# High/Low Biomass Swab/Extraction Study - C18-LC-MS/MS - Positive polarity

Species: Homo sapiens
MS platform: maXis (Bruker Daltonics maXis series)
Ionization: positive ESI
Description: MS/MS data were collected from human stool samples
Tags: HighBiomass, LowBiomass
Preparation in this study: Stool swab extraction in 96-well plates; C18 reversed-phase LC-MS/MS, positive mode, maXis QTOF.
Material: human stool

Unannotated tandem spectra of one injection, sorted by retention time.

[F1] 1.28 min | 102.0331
+++ [> 20 %]:
88.024,79.017,97.028,100.033,80.015
++ [5–20 %]:
91.032,84.960,98.026,90.977,83.034

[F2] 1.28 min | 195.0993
+++ [> 20 %]:
195.102,136.072,165.074,174.073,84.934,166.018,154.066,122.037,135.099,97.005,133.087,109.033,173.101,136.935

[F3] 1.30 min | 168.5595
+++ [> 20 %]:
149.965,139.979,105.035,121.969,157.057,146.953,145.965,144.961,128.986,148.023,145.060,148.045,110.005,132.974

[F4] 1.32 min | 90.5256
+++ [> 20 %]:
79.017,88.020,88.001

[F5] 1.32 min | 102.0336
+++ [> 20 %]:
88.023,79.017,97.029,94.865
++ [5–20 %]:
91.034,82.017
+ [≤ 5 %]:
88.097

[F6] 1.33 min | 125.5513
+++ [> 20 %]:
84.960,107.083,110.994,106.077,108.089,107.998

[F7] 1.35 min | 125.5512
+++ [> 20 %]:
84.958,88.022,113.035,102.976,111.004,84.973,83.087

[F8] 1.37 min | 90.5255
+++ [> 20 %]:
88.023,79.020
++ [5–20 %]:
88.566

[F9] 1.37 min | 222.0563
+++ [> 20 %]:
222.059,209.065,220.072,192.092,191.060,175.153,178.057,143.982,163.078,200.062,187.020,187.172,201.135,84.088

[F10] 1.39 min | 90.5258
+++ [> 20 %]:
88.023,79.017
++ [5–20 %]:
80.242

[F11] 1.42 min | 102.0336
+++ [> 20 %]:
88.023,79.017,97.027,84.960
++ [5–20 %]:
91.868,100.031,79.108,91.127
+ [≤ 5 %]:
90.910,90.933,97.103

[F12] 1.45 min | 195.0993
+++ [> 20 %]:
135.103,195.097,166.034,109.059,139.011,167.979,133.090,149.065,162.071,152.061,177.111,143.056,186.010,186.107

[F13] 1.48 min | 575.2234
+++ [> 20 %]:
337.106,261.111,365.139,338.106,262.114
++ [5–20 %]:
339.121,337.169,460.653,176.978,359.022,365.090,354.130,444.090,291.033

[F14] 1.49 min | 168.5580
+++ [> 20 %]:
157.052,115.005,141.094,149.959,119.033,144.962,147.016,123.120,130.999,112.988,128.021,137.061,91.030,131.954

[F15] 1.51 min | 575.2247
+++ [> 20 %]:
337.103,365.135,261.109,338.110
++ [5–20 %]:
262.114,367.137,518.004,105.031,528.153,303.683,399.110,149.080,456.115,416.060

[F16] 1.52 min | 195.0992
+++ [> 20 %]:
195.098,135.099,101.033,174.062,182.082,130.960,168.074,93.069,155.106,147.951,160.990,149.965,172.949,108.957

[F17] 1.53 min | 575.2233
+++ [> 20 %]:
337.105,365.137,338.105,261.109
++ [5–20 %]:
366.144,265.136,147.117,231.002,566.034,320.118,313.068,434.072,227.007,229.078

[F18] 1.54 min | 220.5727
+++ [> 20 %]:
105.033,205.068,148.045,144.002,200.031,197.006,201.152,173.015,178.999,175.943,209.076,163.078,217.056,106.030

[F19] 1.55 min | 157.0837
+++ [> 20 %]:
157.083
++ [5–20 %]:
124.997,97.063,133.978,142.985,120.035,146.037,136.050,139.991,106.993,127.004,144.974,141.054,116.975

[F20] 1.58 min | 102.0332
+++ [> 20 %]:
88.023,79.017,100.035,97.028
++ [5–20 %]:
91.028,90.018,102.037,78.995,84.960

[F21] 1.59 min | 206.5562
+++ [> 20 %]:
105.034,204.057,162.011,195.043,139.025,186.050,204.959,143.106,141.981,149.102,91.051,143.930,205.048,188.067

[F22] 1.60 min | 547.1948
+++ [> 20 %]:
337.101,338.108
++ [5–20 %]:
339.117,330.109,139.037,143.108,205.105,311.059,214.996,267.165,407.046,353.158,290.064,234.095

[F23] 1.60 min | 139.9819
+++ [> 20 %]:
139.983
++ [5–20 %]:
126.047,113.100,93.035,109.035,136.993,121.029,118.033,97.993,97.065,116.001,94.067,128.046,116.968

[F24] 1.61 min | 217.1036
+++ [> 20 %]:
195.054,84.960,197.014,204.052,195.140,86.875,105.033,199.068,217.106,143.985,200.069,97.064,127.109,151.035

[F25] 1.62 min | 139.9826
+++ [> 20 %]:
139.983,130.056,81.947,118.049,121.041,97.065,121.971,126.962,99.078,116.971,84.956
++ [5–20 %]:
102.969,130.040,98.952

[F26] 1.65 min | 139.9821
+++ [> 20 %]:
139.982,97.067,116.964,126.959,98.955,107.023,82.026,113.094,93.067,126.042,102.969,91.026,121.970,107.998

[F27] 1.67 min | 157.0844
+++ [> 20 %]:
157.086,125.002,154.980,150.001,139.072,95.088
++ [5–20 %]:
114.967,100.051,141.089,136.991,139.110,106.993,127.004,116.977

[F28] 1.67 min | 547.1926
+++ [> 20 %]:
337.106,338.117
++ [5–20 %]:
296.082,446.086,266.073,500.045,527.167,105.037,233.082,498.006,305.009,340.107,485.284,211.058

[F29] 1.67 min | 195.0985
+++ [> 20 %]:
195.098,142.050,109.102,141.091,152.061,111.046,105.035,136.072,154.960,137.056,176.020,185.132,107.066,159.041

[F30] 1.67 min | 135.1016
+++ [> 20 %]:
116.977,124.053,114.020,113.018,89.060,135.104,94.061

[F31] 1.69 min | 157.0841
+++ [> 20 %]:
157.085,125.004,152.989
++ [5–20 %]:
106.994,95.086,109.957,116.975,95.974,125.967,128.041,146.037,139.981,111.081,100.023

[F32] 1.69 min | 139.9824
+++ [> 20 %]:
139.983,82.027,95.090,116.965,118.053,100.037,117.040,123.047,126.962,115.971,117.964,120.985,95.053,116.932

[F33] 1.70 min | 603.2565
+++ [> 20 %]:
365.137,261.112
++ [5–20 %]:
366.136,473.172,410.020,568.014,161.996,269.036,299.135,445.516,277.135,409.053,496.991,492.039

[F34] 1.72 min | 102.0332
+++ [> 20 %]:
88.023,79.016,97.028
++ [5–20 %]:
91.026,84.956,86.947,95.133
+ [≤ 5 %]:
89.877

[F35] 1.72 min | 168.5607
+++ [> 20 %]:
105.036,105.979,98.976,111.011,139.984,149.968,141.124,146.035,155.042,121.977,145.046,86.072,151.097,150.952

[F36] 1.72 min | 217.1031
+++ [> 20 %]:
217.105,207.060,105.033,195.048,160.988,200.068,215.024,195.027,106.034,129.153,205.099,209.082,139.072,197.018

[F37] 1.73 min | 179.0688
+++ [> 20 %]:
105.038,179.071,139.972,167.063,169.060,101.995,167.045,86.034,171.088,160.987,150.011,143.023,155.972,157.056

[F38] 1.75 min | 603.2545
+++ [> 20 %]:
365.137,261.109,366.143,160.990,506.525,367.148,246.967,358.095
++ [5–20 %]:
540.183,274.038,374.133,391.037,97.029,384.039

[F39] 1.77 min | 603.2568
+++ [> 20 %]:
365.134,261.110,366.140,260.954,321.878,508.976
++ [5–20 %]:
561.135,462.113,337.110,363.106,291.033,445.062,462.434,410.048

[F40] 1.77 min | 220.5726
+++ [> 20 %]:
209.071,105.034,162.938,191.054,187.118,106.032,211.055,167.040,203.031,122.103,158.079,192.073,121.101,204.979

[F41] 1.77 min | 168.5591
+++ [> 20 %]:
105.032,149.967,126.949,146.034,117.968,149.031,135.048,110.072,111.044,145.998,144.962,152.076,166.058,105.003

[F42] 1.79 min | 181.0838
+++ [> 20 %]:
181.081,105.032,113.964,97.968,99.086,123.049,137.059,128.988,168.031,125.062,128.010,139.962,162.976,157.048

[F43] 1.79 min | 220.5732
+++ [> 20 %]:
209.062,105.032,145.049,178.997,218.074,197.042,193.013,130.013,218.039,149.063,207.051,162.008,159.091,196.938

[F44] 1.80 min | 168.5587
+++ [> 20 %]:
105.034,86.956,150.043,105.983,144.965,138.061,157.049,139.983,92.061,161.013,158.039,156.011,128.017,98.956

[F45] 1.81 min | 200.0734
+++ [> 20 %]:
91.056,155.016,115.978,183.106,171.049,156.016,184.070,79.963,130.054,176.972,150.979,92.057,109.072,157.972

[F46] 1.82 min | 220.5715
+++ [> 20 %]:
161.983,209.069,132.972,167.101,219.038,218.074,194.946,199.065,179.996,160.108,105.034,210.008,160.989,144.002

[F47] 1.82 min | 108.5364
+++ [> 20 %]:
97.029,78.046

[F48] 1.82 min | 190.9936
+++ [> 20 %]:
167.978,149.965,130.084,98.954,180.915,168.040,116.979,190.997,154.966,151.040,87.044,177.047,131.035,163.129

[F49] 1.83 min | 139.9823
+++ [> 20 %]:
139.982,121.974,116.964,126.042
++ [5–20 %]:
121.026,105.011,109.036,115.881,108.033,121.101,82.028,95.974,113.095,130.015

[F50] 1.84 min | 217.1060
+++ [> 20 %]:
217.102,204.056,105.035,197.018,201.143,161.066,195.050,179.001,203.891,158.083,147.997,129.024,200.080,168.033

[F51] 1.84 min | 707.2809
+++ [> 20 %]:
365.136
++ [5–20 %]:
366.143,249.065,371.086,326.068,256.054,626.198,275.244,526.250,461.891,647.000,493.937,105.017,333.110

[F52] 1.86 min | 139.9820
+++ [> 20 %]:
139.983
++ [5–20 %]:
116.966,123.089,82.026,116.004,137.049,108.093,129.035,79.017,98.957,121.042,122.030,97.064,102.971

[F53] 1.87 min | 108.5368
+++ [> 20 %]:
97.028,87.005,85.050,98.078

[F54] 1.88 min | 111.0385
+++ [> 20 %]:
79.017,98.032,96.013,88.026,93.010,99.011,111.042,100.030

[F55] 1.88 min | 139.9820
+++ [> 20 %]:
139.981,97.065,120.024,120.972,119.001,129.035,82.024,116.003,110.105,121.040,121.975,111.080,116.967,98.956

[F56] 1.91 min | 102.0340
+++ [> 20 %]:
79.018,88.022,97.027,91.026,84.962
++ [5–20 %]:
100.031,99.017
+ [≤ 5 %]:
80.016

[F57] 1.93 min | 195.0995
+++ [> 20 %]:
195.098,89.063,192.026,179.002,174.073,109.957,136.077,179.047,79.020,149.138,84.964,153.058,133.089,136.933

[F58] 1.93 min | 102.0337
+++ [> 20 %]:
79.018,88.024,97.026,84.961
++ [5–20 %]:
91.029,88.125,100.033
+ [≤ 5 %]:
79.077

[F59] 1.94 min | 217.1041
+++ [> 20 %]:
217.104,144.078,105.033,160.992,195.046,215.022,198.054,166.950,143.980,173.036,106.036,205.264,185.043,203.051

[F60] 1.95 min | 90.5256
+++ [> 20 %]:
88.021,88.525,74.975,78.768
++ [5–20 %]:
88.577

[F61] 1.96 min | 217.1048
+++ [> 20 %]:
197.011,217.105,195.053,105.033,160.991,175.951,204.055,113.003,200.070,127.078,179.000,191.057,175.098,113.958

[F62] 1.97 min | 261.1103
+++ [> 20 %]:
261.114
++ [5–20 %]:
166.067,208.171,101.065,183.009,212.105,233.113,227.058,257.947,184.103,257.992,214.947,215.057,202.859

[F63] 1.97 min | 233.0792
+++ [> 20 %]:
233.078
++ [5–20 %]:
105.035,134.029,211.061,144.986,178.996,210.995,197.017,209.068,145.017,130.081,163.022,160.994,86.096

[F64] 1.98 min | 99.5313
+++ [> 20 %]:
88.023,79.025,83.052,97.991

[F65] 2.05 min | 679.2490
+++ [> 20 %]:
365.135,337.104,366.139
++ [5–20 %]:
338.108,365.195,105.037,388.940,367.921,269.104,427.020,449.456,282.953,163.072,243.099

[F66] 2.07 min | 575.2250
+++ [> 20 %]:
337.103,365.134,261.108,366.141,338.108
++ [5–20 %]:
146.840,554.724,262.122,529.088,501.668,160.994,499.164,523.107,461.865

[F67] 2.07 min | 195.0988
+++ [> 20 %]:
195.095,177.121,178.970
++ [5–20 %]:
139.004,84.956,141.046,182.053,167.086,170.976,151.128,139.986,183.071,170.093,169.978

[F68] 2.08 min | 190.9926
+++ [> 20 %]:
167.977,130.085,149.965
++ [5–20 %]:
95.045,159.063,105.978,143.999,169.976,105.965,121.971,139.053,128.934,173.088,190.996

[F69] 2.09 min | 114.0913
+++ [> 20 %]:
114.094,97.959
+ [≤ 5 %]:
109.959

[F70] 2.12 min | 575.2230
+++ [> 20 %]:
337.105,365.134,261.109,338.105,366.142
++ [5–20 %]:
262.113,233.076,259.101,508.092,330.748,172.101,270.992,446.082,138.901

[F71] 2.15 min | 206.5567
+++ [> 20 %]:
105.034,166.057,98.097,204.058,80.061,195.046,123.126,153.085,151.072,170.018,183.993,154.006,148.091,179.029

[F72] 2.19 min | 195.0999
+++ [> 20 %]:
195.100,135.029,121.063,171.106,172.067,151.099,167.088,163.035,153.051,89.059,159.086,178.051,149.063,184.951

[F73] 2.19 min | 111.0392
+++ [> 20 %]:
87.005,88.022,79.015,91.053,100.033,97.033,99.016
++ [5–20 %]:
89.925

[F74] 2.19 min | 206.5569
+++ [> 20 %]:
188.098,105.031,191.098,141.976,84.959,151.035,164.996,160.996,195.050,99.043,182.998,166.092,179.074,157.049

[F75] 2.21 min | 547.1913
+++ [> 20 %]:
337.106,338.100
++ [5–20 %]:
253.946,312.091,518.991,221.141,327.186,407.059,507.528,234.089,493.429,261.109,381.091,309.179

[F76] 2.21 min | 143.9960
+++ [> 20 %]:
122.015,125.987,143.997,97.989,122.100,134.017,112.031,127.047,97.099,125.095,132.056,99.049,84.959,115.966

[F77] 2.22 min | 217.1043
+++ [> 20 %]:
217.103,183.103,179.005,87.044,165.072,174.047,196.089,211.099,156.024
++ [5–20 %]:
214.093,109.104,127.080,158.082,160.985

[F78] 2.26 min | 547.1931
+++ [> 20 %]:
337.105,338.110,149.058
++ [5–20 %]:
233.080,330.062,155.047,337.164,183.060,346.998,365.137,447.158,262.044,348.095,273.023

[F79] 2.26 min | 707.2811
+++ [> 20 %]:
365.135,366.138
++ [5–20 %]:
601.911,281.087,337.961,314.072,219.076,346.202,381.258,439.097,501.103,510.947,575.406,164.085

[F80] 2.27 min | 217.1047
+++ [> 20 %]:
195.053,183.105,217.104,215.019,105.034,141.004,155.188,207.054,202.041,179.058,178.014,179.034,200.072,163.030

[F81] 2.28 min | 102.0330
+++ [> 20 %]:
88.023,79.017,97.028
++ [5–20 %]:
84.962,78.939,82.021,91.024,87.893,88.078,100.007
+ [≤ 5 %]:
87.974,79.087

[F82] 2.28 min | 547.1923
+++ [> 20 %]:
337.105,338.107
++ [5–20 %]:
339.107,207.000,293.045,334.087,526.991,545.255,504.170,334.022,335.055,397.071,221.020,245.099

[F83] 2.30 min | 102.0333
+++ [> 20 %]:
88.023,79.018,97.029
++ [5–20 %]:
82.019,91.028,84.962,88.106,79.071

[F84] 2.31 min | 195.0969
+++ [> 20 %]:
119.085,156.106,164.896,109.102,153.945,184.181,138.071,184.070,143.015,167.981,169.016,136.073,146.029,74.954

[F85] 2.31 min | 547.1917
+++ [> 20 %]:
337.105,338.104,151.037,261.111
++ [5–20 %]:
519.009,259.157,233.080,328.031,235.093,326.988,271.097,179.151,307.150,315.073

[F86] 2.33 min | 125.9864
+++ [> 20 %]:
81.073,115.046,106.996,84.958,109.069,99.078,114.973
++ [5–20 %]:
74.880

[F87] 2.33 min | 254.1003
+++ [> 20 %]:
254.101,172.095,232.068,239.126,105.037,137.026,153.018,98.977,149.063,209.136,125.053,176.046,167.073,168.174

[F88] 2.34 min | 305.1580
+++ [> 20 %]:
305.157,137.060
++ [5–20 %]:
138.065,282.009
+ [≤ 5 %]:
151.077,110.977,286.119,151.036,205.096,85.956,269.000,274.109,286.085,199.070

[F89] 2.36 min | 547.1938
+++ [> 20 %]:
337.106,233.079,338.121
++ [5–20 %]:
233.150,261.115,137.060,166.123,269.137,423.044,384.109,195.088,268.078,337.140,174.063

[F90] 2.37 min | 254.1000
+++ [> 20 %]:
254.103,172.098,149.064,232.088,98.976,218.071
++ [5–20 %]:
223.058,250.036,167.022,105.035,195.087,203.079,220.063,129.101

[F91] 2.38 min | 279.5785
+++ [> 20 %]:
268.071,149.025,185.082
++ [5–20 %]:
271.029,159.081,266.011,245.041,157.034,233.183,250.086,99.043,113.060,191.068,87.044
